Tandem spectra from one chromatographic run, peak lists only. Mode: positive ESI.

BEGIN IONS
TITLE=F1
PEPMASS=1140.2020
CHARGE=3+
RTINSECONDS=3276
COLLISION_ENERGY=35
897.5052 277
926.7489 536
990.7886 237
1080.1298 212
1085.8790 338
1091.8789 325
1110.9188 245
1253.2412 229
1455.8143 311
1568.6866 234
1571.9540 213
1583.7018 255
1801.3899 435
1874.6649 335
1877.8870 406
1931.2449 450
1943.2106 330
1945.7521 408
1949.0453 812
1953.5623 266
1965.2963 999
1968.9156 589
1980.5051 247
1983.3163 959
1984.8861 534
1986.1364 572
1998.2375 381
1999.5261 433
END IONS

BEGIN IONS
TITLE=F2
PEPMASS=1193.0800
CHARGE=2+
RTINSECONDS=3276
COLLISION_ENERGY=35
1841.6521 71
1853.2655 30
1856.0653 21
1864.0184 26
1886.8407 30
1891.0935 44
1901.4929 39
1903.3240 22
1907.3615 24
1911.0372 379
1917.4403 52
1926.4156 59
1931.6613 44
1953.4465 70
1957.4178 130
1963.7010 33
1971.4508 106
1974.0443 262
1976.4594 57
1980.4659 69
1986.4523 267
1987.5867 67
1989.7224 28
1991.9904 999
1993.2830 105
1994.2328 29
1995.3328 39
1999.7811 740
END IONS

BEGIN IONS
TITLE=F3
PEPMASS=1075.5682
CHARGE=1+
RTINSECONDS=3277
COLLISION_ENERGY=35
439.4283 331
655.4781 110
767.2320 262
911.5383 138
961.5156 170
980.0286 129
1043.2786 216
1046.4731 792
1058.5867 999
END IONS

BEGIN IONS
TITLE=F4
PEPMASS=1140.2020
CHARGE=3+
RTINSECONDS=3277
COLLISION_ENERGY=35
897.5054 295
898.5103 273
927.1079 640
982.6500 370
991.6941 278
1080.2051 278
1086.3679 605
1092.0986 249
1111.2109 358
1253.7129 240
1262.7218 422
1326.8129 297
1454.5012 320
1455.7487 349
1456.6948 293
1572.6440 234
1798.1559 691
1852.8444 221
1890.8832 269
1906.3103 317
1937.7795 343
1963.6373 228
1965.1863 666
1968.0240 471
1984.3757 999
1988.8099 728
1992.3303 298
1995.1130 601
END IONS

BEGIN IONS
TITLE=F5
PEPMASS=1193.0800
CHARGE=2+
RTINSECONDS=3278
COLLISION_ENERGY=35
1855.1461 166
1876.7169 72
1883.5251 58
1887.6760 693
1904.5549 63
1911.9982 246
1924.1960 82
1931.6902 513
1940.7509 59
1943.4254 63
1946.1327 124
1947.4441 588
1948.7028 118
1956.3484 71
1960.0966 120
1961.1453 333
1961.9532 65
1964.3165 113
1965.3551 174
1968.0613 71
1973.1179 194
1976.6295 219
1979.5671 654
1986.4855 999
1989.5437 170
1997.0890 81
1998.3053 367
1999.0785 67
END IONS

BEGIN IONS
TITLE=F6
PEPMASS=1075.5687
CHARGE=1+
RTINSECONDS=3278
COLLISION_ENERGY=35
390.3438 170
592.5715 192
684.4933 467
695.6259 560
704.3019 283
726.2406 134
730.6483 334
765.2378 623
780.4957 391
802.7222 348
832.2623 240
887.3007 323
926.4152 300
930.5265 433
945.0841 264
954.2388 358
963.7267 999
978.0074 236
1032.5248 451
1048.7146 211
END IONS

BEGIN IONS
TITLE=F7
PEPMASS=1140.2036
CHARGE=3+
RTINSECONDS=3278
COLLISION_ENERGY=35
897.6165 116
926.7988 127
927.6442 208
981.4789 101
990.7552 120
1047.9557 103
1080.4143 243
1086.3605 286
1092.4961 112
1454.6128 135
1455.7443 124
1456.6605 113
1567.6013 118
1568.5551 153
1583.8768 130
1845.8373 137
1901.3309 178
1910.4205 738
1927.5133 173
1958.5594 247
1961.4711 143
1969.6630 781
1980.9265 180
1986.6770 541
1987.8699 186
1991.1757 168
1993.1760 103
1994.9700 999
END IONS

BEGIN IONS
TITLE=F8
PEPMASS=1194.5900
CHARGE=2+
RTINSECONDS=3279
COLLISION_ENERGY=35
1683.1942 60
1847.4763 227
1850.1674 86
1881.5831 233
1888.0048 88
1903.6342 124
1909.0466 174
1912.7765 526
1922.6705 114
1926.0182 61
1929.3323 140
1938.0780 597
1940.1798 97
1943.0563 108
1950.2094 441
1967.4183 253
1974.5380 999
1976.6620 418
1978.5233 284
1980.1575 401
1983.5140 243
1984.7257 84
1987.2596 482
1987.9655 656
1992.9426 667
1995.1312 202
1995.9835 213
1999.5072 247
END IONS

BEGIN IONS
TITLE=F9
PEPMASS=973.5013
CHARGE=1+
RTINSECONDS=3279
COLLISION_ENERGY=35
298.3702 182
459.3022 308
471.3474 165
627.4899 215
646.0895 145
727.3165 197
730.5292 255
737.3134 273
739.7607 253
754.4337 148
762.0881 246
784.9716 250
800.2956 187
806.5897 160
832.1180 287
840.6938 197
857.4709 206
860.7034 210
864.9619 364
871.0487 341
889.3056 278
890.3223 290
901.6632 261
917.5138 999
955.2569 896
956.7446 448
959.4393 268
960.9409 222
END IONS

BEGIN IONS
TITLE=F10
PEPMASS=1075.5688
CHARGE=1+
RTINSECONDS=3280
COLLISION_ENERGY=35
622.3866 276
686.2802 235
816.7968 359
858.0397 999
880.2157 176
924.6968 567
927.6895 546
947.9874 680
1015.0134 588
1045.9934 469
1058.0443 860
END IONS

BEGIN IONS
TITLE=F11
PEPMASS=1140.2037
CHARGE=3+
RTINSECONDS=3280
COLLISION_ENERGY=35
926.6672 212
927.6088 308
1086.2765 364
1092.3580 207
1109.4951 171
1262.2180 154
1263.0715 144
1326.8501 193
1453.8914 142
1454.6636 173
1455.7462 155
1456.7367 142
1568.5713 223
1583.7139 203
1882.7745 234
1883.5795 193
1928.9568 235
1939.2745 219
1945.2039 200
1951.6804 268
1960.9967 999
1961.8534 159
1975.3807 225
1980.0543 198
1984.8802 307
1992.5597 184
1996.6722 642
1998.6703 656
END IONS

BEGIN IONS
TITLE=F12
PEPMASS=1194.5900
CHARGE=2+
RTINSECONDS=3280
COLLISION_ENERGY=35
1758.5193 87
1760.6078 45
1843.4988 65
1862.0043 54
1866.4664 103
1868.4845 101
1877.6731 84
1903.7125 78
1915.7782 52
1918.2323 69
1922.0441 90
1924.6771 244
1932.4686 267
1935.0930 999
1943.8666 397
1960.7698 46
1964.3734 211
1971.1151 53
1971.9774 150
1974.9076 61
1980.8368 245
1981.5953 49
1987.7511 69
1988.8636 573
1990.2506 131
1992.2750 197
1993.0397 192
1995.5706 168
END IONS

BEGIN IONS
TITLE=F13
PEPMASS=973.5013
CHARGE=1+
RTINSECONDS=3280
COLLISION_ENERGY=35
419.3847 229
430.1973 586
557.5444 269
582.5373 461
596.7599 610
598.4925 301
639.2270 372
640.4966 343
658.3127 258
711.9762 301
725.4485 283
728.4229 291
792.4788 410
804.0441 366
820.7341 812
824.6883 750
841.4371 624
842.5095 280
858.5585 269
878.5328 922
880.4276 227
882.6031 942
883.9873 217
884.6011 600
885.6561 450
936.3677 250
955.8032 999
959.6658 464
END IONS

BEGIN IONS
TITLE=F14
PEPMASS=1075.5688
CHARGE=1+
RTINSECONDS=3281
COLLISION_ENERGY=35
345.2637 473
405.2501 339
611.4213 353
725.4010 235
731.0532 999
771.4047 521
774.2457 539
828.4812 451
842.0167 226
848.8226 442
859.6641 358
862.5549 288
881.3074 676
888.9287 244
928.5973 537
929.6973 246
930.7699 304
954.0680 392
958.3971 447
959.9697 280
985.0928 672
996.3765 760
1032.7882 290
1039.8386 971
1055.0698 465
1055.7935 440
1059.5691 337
1060.9594 478
END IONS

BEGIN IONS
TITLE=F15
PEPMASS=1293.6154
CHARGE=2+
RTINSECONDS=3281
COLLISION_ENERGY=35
1836.1713 302
1848.1923 352
1853.6805 239
1863.8217 234
1883.3035 312
1891.6219 107
1912.1010 999
1925.4813 160
1932.6042 410
1942.3523 93
1943.6781 461
1945.1609 403
1948.2551 177
1953.9591 382
1963.4900 89
1965.0291 465
1967.7186 174
1972.0256 366
1975.5012 671
1979.3214 941
1983.3954 196
1985.9442 315
1988.2428 179
1989.5563 110
1990.4569 432
1991.5485 712
1992.7281 111
1996.2228 194
END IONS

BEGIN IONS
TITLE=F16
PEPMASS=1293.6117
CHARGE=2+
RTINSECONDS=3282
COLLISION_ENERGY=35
1801.2526 98
1851.8992 213
1855.7477 53
1876.3929 128
1911.9553 48
1914.3322 442
1919.2025 61
1925.4274 235
1928.3297 47
1936.2634 161
1940.8376 77
1945.4999 999
1954.2650 365
1955.9257 257
1956.8815 133
1960.9659 368
1961.8239 61
1966.0839 44
1970.1296 42
1976.5004 84
1979.7645 827
1982.4025 97
1990.1071 262
1994.5248 335
1995.9139 163
1997.4202 125
1998.2872 124
1999.8763 47
END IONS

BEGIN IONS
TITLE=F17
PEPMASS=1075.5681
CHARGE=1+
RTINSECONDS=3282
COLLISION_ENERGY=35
572.1449 550
619.1111 90
680.4828 186
729.1958 165
731.1019 110
757.9585 165
759.7764 300
769.3521 999
789.1174 204
795.5688 437
800.5981 309
815.2291 722
822.6003 163
833.7338 269
846.1400 284
856.6272 601
911.7374 817
915.8899 414
937.0718 437
987.1941 302
1006.4758 189
1019.0901 280
1042.2844 197
1061.6951 144
1066.8938 89
1068.9587 152
END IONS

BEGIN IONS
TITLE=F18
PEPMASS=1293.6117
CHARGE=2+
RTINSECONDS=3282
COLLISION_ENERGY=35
1768.3517 222
1808.3734 71
1851.4288 131
1874.7167 390
1904.7372 999
1913.7306 88
1924.3298 141
1937.8284 148
1948.1849 260
1949.7269 224
1952.8292 137
1954.4889 287
1956.8920 130
1962.7941 92
1963.8119 168
1966.3314 165
1971.5721 595
1974.7942 147
1978.7751 490
1980.1420 471
1982.0183 528
1982.7308 187
1985.5803 254
1990.2159 274
1992.5140 580
1993.3429 167
1994.9232 124
1996.9225 109
END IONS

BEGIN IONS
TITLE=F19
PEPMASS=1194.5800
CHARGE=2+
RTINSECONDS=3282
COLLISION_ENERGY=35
1802.6682 58
1812.1594 36
1823.4464 44
1890.8600 49
1893.7257 52
1903.5461 100
1917.5779 41
1922.7126 86
1938.2262 55
1952.7375 83
1954.0170 60
1961.1508 224
1964.5120 219
1972.8220 78
1975.7350 147
1979.4022 135
1982.1194 999
1983.5973 232
1985.2299 39
1986.6598 61
1987.3156 324
1988.7253 56
1990.0959 718
1991.1224 121
1992.8542 88
1993.8671 61
1995.0980 75
1999.6008 117
END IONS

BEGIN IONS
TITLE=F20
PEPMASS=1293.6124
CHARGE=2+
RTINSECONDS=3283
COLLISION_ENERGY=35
1869.6823 147
1873.9769 47
1888.0271 51
1899.4960 143
1905.3763 351
1914.6492 61
1927.2665 79
1935.2120 102
1941.7806 71
1952.3016 999
1954.4973 64
1955.9281 54
1966.2932 80
1968.3143 159
1971.9304 228
1975.1034 51
1976.2823 40
1977.8453 55
1980.8478 50
1981.8802 64
1983.3468 72
1986.0514 136
1989.7146 172
1991.7504 121
1992.6725 58
1993.9250 252
1998.2223 36
1999.3214 47
END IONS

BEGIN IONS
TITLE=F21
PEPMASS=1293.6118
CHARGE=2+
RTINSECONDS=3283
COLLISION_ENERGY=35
1793.4525 94
1859.9412 52
1868.5350 210
1911.6449 125
1914.0452 243
1921.3214 38
1922.8300 53
1938.5199 113
1952.9861 57
1956.2753 37
1962.8739 148
1964.9041 182
1965.8220 120
1967.0417 114
1971.6052 157
1974.9376 80
1978.5729 55
1985.2635 68
1986.8064 60
1987.9294 204
1989.1688 53
1990.7478 999
1993.3981 56
1994.8879 78
1996.3961 526
1997.2379 69
1999.2659 105
1999.9739 43
END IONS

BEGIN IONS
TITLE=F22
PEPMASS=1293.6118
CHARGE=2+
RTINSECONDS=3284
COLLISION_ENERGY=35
1836.3561 152
1855.5846 98
1882.2609 258
1884.9661 208
1886.8240 149
1904.4506 233
1917.1337 119
1919.4088 230
1937.2028 261
1937.9716 210
1945.8705 104
1947.2924 445
1954.0824 513
1959.6096 292
1965.6013 621
1970.4227 116
1975.3146 115
1976.1721 106
1977.6058 226
1981.5902 999
1986.3303 202
1988.3051 110
1991.2411 207
1992.9552 381
1996.8856 103
1998.0549 152
1998.6827 190
1999.7072 327
END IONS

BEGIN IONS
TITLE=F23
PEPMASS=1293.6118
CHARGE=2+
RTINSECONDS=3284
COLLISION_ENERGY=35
1756.1915 66
1837.7499 42
1895.1223 42
1915.5217 118
1934.6287 25
1935.3729 177
1937.7410 21
1961.2136 68
1967.1326 34
1975.7357 36
1981.1923 33
1984.6868 999
1986.0236 80
1990.6713 48
1991.4836 152
1998.7482 71
1999.8932 47
END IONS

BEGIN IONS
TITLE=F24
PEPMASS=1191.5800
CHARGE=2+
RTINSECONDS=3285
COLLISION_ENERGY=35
1749.6340 26
1809.6578 51
1862.4171 65
1868.9088 26
1883.4152 34
1910.9410 84
1914.6962 60
1927.5021 114
1931.0839 103
1934.5338 35
1938.5790 25
1943.3236 33
1945.7645 56
1950.3912 94
1951.4271 999
1958.6639 43
1964.1461 55
1966.1301 316
1967.8147 34
1975.9354 225
1977.6658 34
1979.7831 150
1983.6908 121
1987.1703 130
1991.9691 187
1992.9552 394
1997.1141 140
1999.4679 62
END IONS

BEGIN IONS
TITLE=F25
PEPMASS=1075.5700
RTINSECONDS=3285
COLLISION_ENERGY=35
634.5386 181
695.3406 999
714.1663 305
782.5129 632
857.4304 389
894.8799 336
912.7517 419
982.0681 290
999.8629 767
1057.4834 383
END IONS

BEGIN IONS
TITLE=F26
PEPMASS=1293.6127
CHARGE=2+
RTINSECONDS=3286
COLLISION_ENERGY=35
1856.8214 87
1866.6923 169
1871.4991 262
1876.7972 121
1894.0135 305
1921.5896 97
1925.8918 66
1927.8137 118
1928.7064 112
1929.9402 154
1937.3397 60
1939.6614 422
1948.6853 90
1949.9329 77
1959.4923 379
1960.2698 604
1962.4569 61
1963.5831 143
1974.9397 263
1976.1497 177
1979.6414 73
1982.6389 61
1984.9921 77
1989.1957 999
1991.0892 264
1993.3082 658
1994.8049 144
1999.7252 403
END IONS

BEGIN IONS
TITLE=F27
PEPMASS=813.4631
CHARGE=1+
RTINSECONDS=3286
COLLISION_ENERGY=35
263.2274 258
421.3192 274
439.2243 338
452.4348 141
457.1752 651
473.3717 151
495.3929 200
496.2650 335
512.8685 125
539.9025 131
552.1431 480
569.6399 114
570.3117 170
586.6269 999
587.4012 130
597.3155 124
614.9670 396
615.6187 424
637.3687 163
647.5947 125
650.2800 159
663.7230 277
681.5329 493
682.3622 208
699.0513 169
747.4355 157
778.5690 259
795.4529 494
END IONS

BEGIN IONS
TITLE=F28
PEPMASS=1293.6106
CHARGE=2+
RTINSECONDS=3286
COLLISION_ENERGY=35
1849.6617 103
1853.7262 130
1856.0740 72
1867.9982 74
1869.2859 248
1890.7645 70
1902.2013 138
1911.9103 121
1925.7141 67
1928.3030 999
1943.4154 100
1947.4042 340
1952.4709 85
1954.1818 152
1959.6384 910
1963.6740 124
1966.8973 271
1975.2416 94
1977.0970 474
1979.9325 73
1981.4617 320
1983.2230 83
1984.7698 260
1987.9426 109
1991.9635 262
1992.6617 227
1994.6111 873
1997.6200 169
END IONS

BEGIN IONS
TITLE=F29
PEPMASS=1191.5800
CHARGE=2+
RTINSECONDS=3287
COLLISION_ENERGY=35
1794.3879 51
1840.5414 201
1842.7845 50
1853.5507 61
1859.6775 118
1863.6884 49
1864.9900 93
1892.9965 59
1897.5111 174
1916.6053 180
1918.0629 103
1922.9071 84
1941.2479 71
1951.6469 297
1953.7123 784
1956.1881 46
1964.8982 81
1969.1238 54
1980.6249 999
1982.8378 57
1985.1451 52
1989.4938 44
1991.0447 96
1993.0428 99
1994.0822 143
1994.8768 55
1995.8033 523
1998.8376 216
END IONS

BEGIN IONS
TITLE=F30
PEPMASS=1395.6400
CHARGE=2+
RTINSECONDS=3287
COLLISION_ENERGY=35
1861.2494 62
1882.9559 128
1883.9978 651
1897.4093 133
1899.2994 61
1904.3273 56
1907.0920 71
1911.3075 207
1912.5199 90
1916.7615 343
1920.0646 721
1932.5443 89
1935.8583 94
1938.2722 73
1945.0673 285
1946.7833 63
1951.0442 240
1955.8240 145
1967.8639 68
1968.6735 107
1976.1228 96
1984.3741 338
1986.8059 242
1991.8168 290
1992.9525 999
1996.4406 55
1997.7828 328
1999.9847 171
END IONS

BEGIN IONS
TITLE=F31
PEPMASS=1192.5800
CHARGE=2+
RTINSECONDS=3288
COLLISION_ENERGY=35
1789.8258 82
1882.5211 186
1897.2223 56
1902.6539 55
1903.7571 169
1911.5084 261
1915.2489 131
1917.1771 418
1921.0035 132
1924.0302 134
1929.4515 63
1930.7010 54
1945.7260 229
1949.8756 180
1952.1101 260
1953.5216 100
1955.3746 486
1966.3492 244
1967.4758 56
1969.9418 292
1975.7185 842
1977.8632 98
1980.4069 480
1986.4764 999
1989.9291 97
1992.1185 95
1993.3083 399
1999.4978 435
END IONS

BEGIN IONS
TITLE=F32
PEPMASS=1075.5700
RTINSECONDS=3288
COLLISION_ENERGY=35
493.4125 125
582.3029 55
618.4504 169
788.9036 168
830.5225 594
854.9678 144
869.2692 144
872.0895 187
966.9320 108
1012.9402 999
1039.4562 307
1057.7010 316
END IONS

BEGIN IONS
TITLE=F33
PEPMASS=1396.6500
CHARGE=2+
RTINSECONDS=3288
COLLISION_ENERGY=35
1726.8276 81
1844.2454 99
1847.4852 163
1891.5167 472
1897.1378 48
1899.7312 91
1904.0770 692
1929.2092 132
1929.8763 71
1933.1110 45
1935.1989 221
1941.2606 103
1949.3118 71
1957.6954 614
1962.5428 45
1967.8264 235
1973.4957 739
1977.2198 53
1979.7489 114
1981.8601 78
1982.9680 44
1988.4093 50
1990.0354 278
1992.6462 111
1995.4036 155
1998.1290 999
1998.8666 614
1999.7493 268
END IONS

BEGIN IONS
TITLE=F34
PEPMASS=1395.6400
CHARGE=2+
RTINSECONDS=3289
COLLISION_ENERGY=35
1838.1139 49
1841.8121 50
1849.5115 265
1869.4445 33
1881.6722 180
1900.6146 584
1911.7058 23
1913.2239 42
1917.7545 45
1929.2943 25
1933.8639 104
1935.4430 24
1941.2748 36
1946.3707 77
1950.2043 66
1952.4135 53
1960.2350 29
1961.4418 71
1964.7991 33
1965.4000 38
1967.4060 142
1969.7450 191
1972.2682 28
1974.9667 71
1987.0525 775
1995.8679 55
1997.3461 290
1999.8440 999
END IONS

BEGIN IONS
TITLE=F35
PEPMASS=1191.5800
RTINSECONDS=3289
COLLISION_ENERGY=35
456.9349 136
855.7914 162
965.9332 335
1060.2800 492
1080.9033 999
1105.7068 425
1146.9331 150
1172.5940 373
1173.6106 189
END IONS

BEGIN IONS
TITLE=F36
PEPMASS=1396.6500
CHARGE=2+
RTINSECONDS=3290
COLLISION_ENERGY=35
1855.3998 306
1859.7611 86
1886.2118 87
1891.0970 107
1905.5306 197
1914.2096 312
1916.3245 319
1920.8534 381
1922.5789 84
1927.9301 512
1942.5662 207
1947.2445 95
1952.6268 218
1954.7914 195
1956.9879 85
1959.9945 330
1964.7367 90
1967.8245 399
1970.0089 999
1970.8453 240
1973.9120 132
1975.8326 983
1984.7415 170
1985.7377 812
1989.3795 301
1991.3336 399
1994.7795 239
1996.2717 128
END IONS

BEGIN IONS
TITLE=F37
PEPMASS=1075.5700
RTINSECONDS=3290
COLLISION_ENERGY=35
501.4937 125
526.2322 82
551.2819 61
601.3827 248
683.5367 139
688.5805 160
717.5175 175
778.4025 70
782.7996 96
811.7505 272
822.3829 198
858.4790 111
870.6074 578
888.1478 327
928.5341 154
936.0605 415
962.1049 75
1007.0972 222
1030.0918 75
1032.8381 75
1047.8845 140
1056.3231 999
1057.9441 92
END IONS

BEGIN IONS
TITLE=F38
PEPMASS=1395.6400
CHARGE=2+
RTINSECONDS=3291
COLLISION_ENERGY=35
1803.1530 140
1810.8424 70
1869.9905 45
1880.0402 77
1892.8502 179
1905.0271 57
1914.3246 34
1919.8601 50
1924.6951 94
1928.8483 65
1936.3060 70
1937.1198 195
1941.8850 35
1956.5604 52
1969.0295 67
1974.8204 999
1978.1448 35
1981.0476 64
1982.8049 59
1983.7025 135
1984.7893 84
1986.2535 39
1987.9037 111
1989.4008 47
1996.0060 81
1997.1857 38
1997.9054 439
1999.8448 177
END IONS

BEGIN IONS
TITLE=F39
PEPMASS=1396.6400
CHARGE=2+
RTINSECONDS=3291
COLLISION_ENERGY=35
1778.1077 116
1819.7361 145
1854.8162 404
1884.2787 78
1909.0818 102
1911.4232 81
1916.2040 999
1931.8795 631
1937.9065 218
1940.3284 97
1947.2770 166
1953.7867 566
1956.2126 90
1957.8411 261
1960.0297 220
1961.6720 90
1975.0393 782
1975.9147 85
1976.6492 172
1978.6384 611
1979.7502 585
1981.0660 147
1982.9777 114
1986.6588 114
1989.8147 655
1991.1530 222
1993.1853 197
1996.6857 238
END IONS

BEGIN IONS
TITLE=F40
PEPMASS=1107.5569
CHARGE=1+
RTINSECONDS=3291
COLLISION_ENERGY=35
615.2357 161
657.5388 89
666.4304 113
667.5148 125
669.9537 99
793.3894 86
812.3761 71
819.7007 83
850.8276 94
857.4865 123
907.5909 160
908.2495 87
910.9438 278
915.4397 77
916.7542 71
943.0277 72
957.8969 282
975.7344 98
977.9158 100
984.7079 226
1003.6321 78
1004.7543 148
1011.5824 98
1040.4697 147
1048.9802 999
1049.7640 337
1062.2102 90
1090.2465 107
END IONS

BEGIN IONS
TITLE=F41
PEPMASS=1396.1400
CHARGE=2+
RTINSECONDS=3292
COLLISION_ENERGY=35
1749.4919 68
1854.2177 47
1919.2009 234
1920.7390 82
1924.9742 55
1925.8156 82
1932.4755 109
1937.4167 49
1941.1178 202
1942.2849 59
1944.4860 41
1949.3938 43
1964.7434 112
1972.7789 72
1975.4406 85
1977.0714 129
1980.6088 99
1981.5134 50
1983.6183 114
1984.5331 152
1986.8455 222
1989.5797 65
1991.6340 341
1992.8981 49
1996.0150 999
1997.8380 403
1998.6648 40
1999.6554 72
END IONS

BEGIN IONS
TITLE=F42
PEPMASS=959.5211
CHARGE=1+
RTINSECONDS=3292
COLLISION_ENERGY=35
502.0822 261
598.5146 497
665.3850 302
679.3363 242
680.3942 246
694.5038 375
696.8558 361
700.5825 160
716.4795 372
732.2244 162
775.4399 619
793.7590 254
810.5752 329
811.3256 246
814.3475 459
828.2145 384
838.1910 340
845.3535 667
848.3862 211
878.5507 312
880.0821 835
913.3179 999
916.5859 935
917.2906 366
924.1306 220
942.5993 196
948.0424 828
950.1665 361
END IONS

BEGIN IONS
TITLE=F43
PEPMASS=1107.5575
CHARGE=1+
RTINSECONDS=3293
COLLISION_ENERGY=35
399.3602 70
400.1558 75
512.3925 90
524.1360 75
612.4395 122
666.8661 188
668.5248 108
671.1547 71
740.5892 114
765.3382 117
787.0897 76
792.8372 73
907.8126 183
910.9701 219
928.1285 68
949.8760 134
989.5443 163
1000.7378 133
1003.4041 126
1004.3016 73
1006.0264 209
1020.9231 74
1035.1271 69
1040.1660 544
1044.4655 75
1049.3069 999
1060.9753 67
1082.8252 408
END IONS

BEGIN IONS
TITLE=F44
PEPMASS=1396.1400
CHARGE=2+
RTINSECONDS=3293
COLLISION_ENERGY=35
1827.1527 21
1915.7795 305
1921.5656 29
1933.9420 40
1939.0726 46
1942.7272 53
1956.6536 90
1964.4779 65
1965.9211 31
1968.1307 75
1971.7096 167
1974.0370 40
1979.4373 101
1980.1696 29
1982.3217 23
1983.7336 127
1985.8440 168
1987.2638 147
1993.6208 999
1995.2712 132
1996.1121 35
1998.3280 30
1999.0604 253
END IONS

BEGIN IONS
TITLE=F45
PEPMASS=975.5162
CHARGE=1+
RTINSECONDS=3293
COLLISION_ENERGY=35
446.0618 368
480.5059 130
523.7854 321
543.1428 420
575.6886 347
597.9630 118
627.9022 537
689.8206 130
701.2276 347
705.2746 197
721.3029 405
727.8474 462
728.5949 644
730.5053 130
758.7328 781
772.6517 175
826.6431 777
860.5447 118
861.7397 302
862.8719 152
871.3754 129
899.6368 177
903.3385 439
911.7474 107
925.6990 714
931.3917 530
947.5187 118
957.3962 999
END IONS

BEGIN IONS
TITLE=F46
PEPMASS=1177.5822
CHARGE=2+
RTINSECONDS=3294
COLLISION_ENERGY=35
1756.0294 114
1811.2291 51
1849.3253 182
1863.2737 54
1875.6202 200
1879.4318 336
1905.7523 231
1911.6990 166
1913.4402 73
1918.5857 79
1933.1722 365
1948.6068 187
1952.5245 63
1955.9945 221
1961.2986 535
1964.9860 300
1966.9001 64
1968.8546 51
1972.2601 356
1974.0282 116
1976.4207 119
1980.9720 637
1982.8710 70
1985.8513 118
1988.0906 999
1996.9904 193
1997.8995 121
1999.1667 677
END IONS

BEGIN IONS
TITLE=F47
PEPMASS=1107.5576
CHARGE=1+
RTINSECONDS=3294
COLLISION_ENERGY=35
523.6171 98
543.1270 22
589.6900 138
666.3994 379
667.2885 74
767.8560 40
792.5716 101
809.1622 143
833.9023 90
844.0294 119
847.4271 79
874.0504 78
875.4951 127
937.7126 99
944.7424 162
956.3964 195
958.7538 107
993.7678 312
998.7806 95
1004.5024 86
1009.5767 43
1035.1282 150
1036.5186 159
1040.1859 99
1046.2242 59
1049.3635 999
1063.2676 134
1090.9038 26
END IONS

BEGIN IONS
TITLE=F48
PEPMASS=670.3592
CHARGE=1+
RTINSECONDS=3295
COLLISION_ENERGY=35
245.0520 49
261.0663 32
263.1089 657
363.2747 47
408.2526 142
410.2853 999
477.4504 22
505.3296 141
527.2104 25
555.2335 60
652.3671 138
END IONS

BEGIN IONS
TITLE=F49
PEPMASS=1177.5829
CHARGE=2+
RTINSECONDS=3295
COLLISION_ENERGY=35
1786.1295 147
1837.9305 85
1851.2867 73
1856.3912 179
1867.9456 158
1871.1503 67
1884.2577 90
1913.1405 946
1924.6316 346
1927.0983 222
1929.6759 354
1939.1677 86
1945.3468 70
1949.1487 106
1951.9285 460
1961.2875 72
1963.7395 251
1965.1246 129
1968.1898 67
1970.6859 147
1972.0067 161
1978.1117 80
1984.6366 203
1988.2073 244
1989.8026 999
1995.1809 84
1996.3510 99
1999.7845 293
END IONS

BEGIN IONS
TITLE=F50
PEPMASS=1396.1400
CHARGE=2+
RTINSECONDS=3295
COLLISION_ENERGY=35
1797.7473 877
1810.4652 466
1824.5652 76
1835.6136 283
1850.6259 101
1855.3801 271
1896.7465 94
1898.0760 828
1913.2551 146
1923.8479 71
1942.9392 78
1945.4191 97
1947.6038 105
1955.5792 194
1960.4427 143
1961.9305 999
1967.4871 233
1970.6532 133
1976.7795 99
1978.2659 77
1981.7332 119
1983.6051 116
1984.3495 100
1988.1039 830
1990.7284 454
1991.8510 96
1994.5437 100
1996.2292 92
END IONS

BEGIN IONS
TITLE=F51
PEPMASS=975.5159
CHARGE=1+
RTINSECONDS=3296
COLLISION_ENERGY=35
388.1127 233
500.7909 300
560.6179 381
584.4595 318
597.2153 329
600.5102 331
615.4720 763
622.2338 218
633.0232 593
644.2461 259
697.4478 403
705.5296 848
721.4208 252
731.8237 256
768.4453 429
796.9544 328
798.7378 305
828.4103 398
830.5397 263
843.7366 322
859.3673 319
860.4976 506
902.1328 693
910.8874 327
924.4285 522
930.5931 606
949.8909 305
957.3521 999
END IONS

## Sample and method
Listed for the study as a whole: food metagenome, blank sample
MS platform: LTQ-FT (Thermo Fisher Scientific)
This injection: food: Natto; organism: food metagenome
Data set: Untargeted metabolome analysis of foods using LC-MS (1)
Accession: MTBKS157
